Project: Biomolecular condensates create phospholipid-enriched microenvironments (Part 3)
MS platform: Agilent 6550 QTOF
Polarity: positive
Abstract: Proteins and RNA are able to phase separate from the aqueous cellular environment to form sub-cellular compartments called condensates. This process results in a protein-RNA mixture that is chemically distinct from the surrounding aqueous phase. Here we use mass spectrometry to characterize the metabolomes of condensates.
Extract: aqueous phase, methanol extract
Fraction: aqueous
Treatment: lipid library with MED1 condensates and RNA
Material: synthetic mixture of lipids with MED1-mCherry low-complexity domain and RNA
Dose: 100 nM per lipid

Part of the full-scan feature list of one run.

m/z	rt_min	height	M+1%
296.218	26.35	3.7e4	25
227.201	26.35	2.8e4	-
315.154	26.35	2.0e4	-
201.088	26.35	1.7e4	-
167.107	26.35	1.4e4	-
109.065	26.35	1.3e4	-
159.103	26.35	9.9e3	-
105.034	26.35	8.2e3	-
213.113	26.36	1.7e4	-
207.102	26.36	8.6e3	-
162.100	26.38	3.5e4	-
197.082	26.38	2.2e4	-
185.154	26.38	1.4e4	-
207.139	26.38	1.0e4	-
215.164	26.38	9.6e3	-
137.097	26.38	9.2e3	-
224.129	26.39	3.3e4	-
137.060	26.39	3.1e4	-
269.248	26.39	2.1e4	-
193.123	26.39	1.7e4	-
283.267	26.39	1.4e4	-
198.158	26.39	1.2e4	-
249.147	26.39	1.2e4	-
121.051	26.39	1.0e4	-
270.144	26.39	1.0e4	-
210.157	26.39	8.7e3	-
265.254	26.43	3.5e4	-
187.097	26.43	2.4e4	-
183.102	26.43	2.3e4	-
211.099	26.43	1.9e4	-
340.215	26.43	1.4e4	-
254.148	26.43	1.4e4	-
267.154	26.45	4.1e4	-
249.216	26.45	3.6e4	-
296.212	26.45	3.4e4	-
265.248	26.45	3.2e4	-
328.207	26.45	2.9e4	-
299.157	26.45	2.7e4	-
333.163	26.45	2.6e4	-
220.137	26.45	2.6e4	-
291.261	26.45	2.6e4	-
352.227	26.45	2.5e4	-
213.144	26.45	2.4e4	-
163.070	26.45	2.3e4	-
282.274	26.45	2.3e4	-
420.328	26.45	2.0e4	-
179.066	26.45	1.8e4	-
193.117	26.45	1.6e4	-
280.159	26.45	1.5e4	-
247.201	26.45	1.4e4	-
247.221	26.45	1.4e4	-
273.216	26.45	1.4e4	-
258.172	26.45	1.3e4	-
163.106	26.45	1.2e4	-
339.222	26.45	1.2e4	-
111.076	26.45	1.1e4	-
269.203	26.45	1.1e4	-
323.237	26.45	9.9e3	-
233.149	26.45	9.8e3	-
305.267	26.45	9.1e3	-
278.258	26.45	8.6e3	-
357.242	26.45	8.2e3	-
249.222	26.46	3.8e4	-
420.332	26.46	2.1e4	-
219.104	26.46	1.9e4	-
179.071	26.46	1.9e4	-
280.164	26.46	1.6e4	-
258.177	26.46	1.6e4	-
264.244	26.46	1.1e4	-
150.027	26.46	8.9e3	-
174.071	26.48	4.0e4	-
141.086	26.48	3.5e4	-
261.104	26.48	3.4e4	-
224.123	26.48	3.3e4	-
204.109	26.48	3.2e4	-
227.196	26.48	2.7e4	-
285.165	26.48	2.7e4	-
331.097	26.48	2.6e4	-
187.091	26.48	2.3e4	-
210.188	26.48	2.2e4	-
189.083	26.48	2.2e4	-
255.227	26.48	2.1e4	-
306.125	26.48	2.0e4	-
269.242	26.48	2.0e4	-
303.195	26.48	1.9e4	-
195.133	26.48	1.8e4	-
223.120	26.48	1.8e4	-
214.085	26.48	1.7e4	-
155.102	26.48	1.6e4	-
201.083	26.48	1.5e4	-
240.161	26.48	1.4e4	-
283.262	26.48	1.4e4	-
282.239	26.48	1.4e4	-
181.117	26.48	1.4e4	-
281.170	26.48	1.3e4	-
265.209	26.48	1.3e4	-
242.171	26.48	1.2e4	-
195.169	26.48	1.2e4	-
275.159	26.48	1.2e4	-
167.102	26.48	1.1e4	-
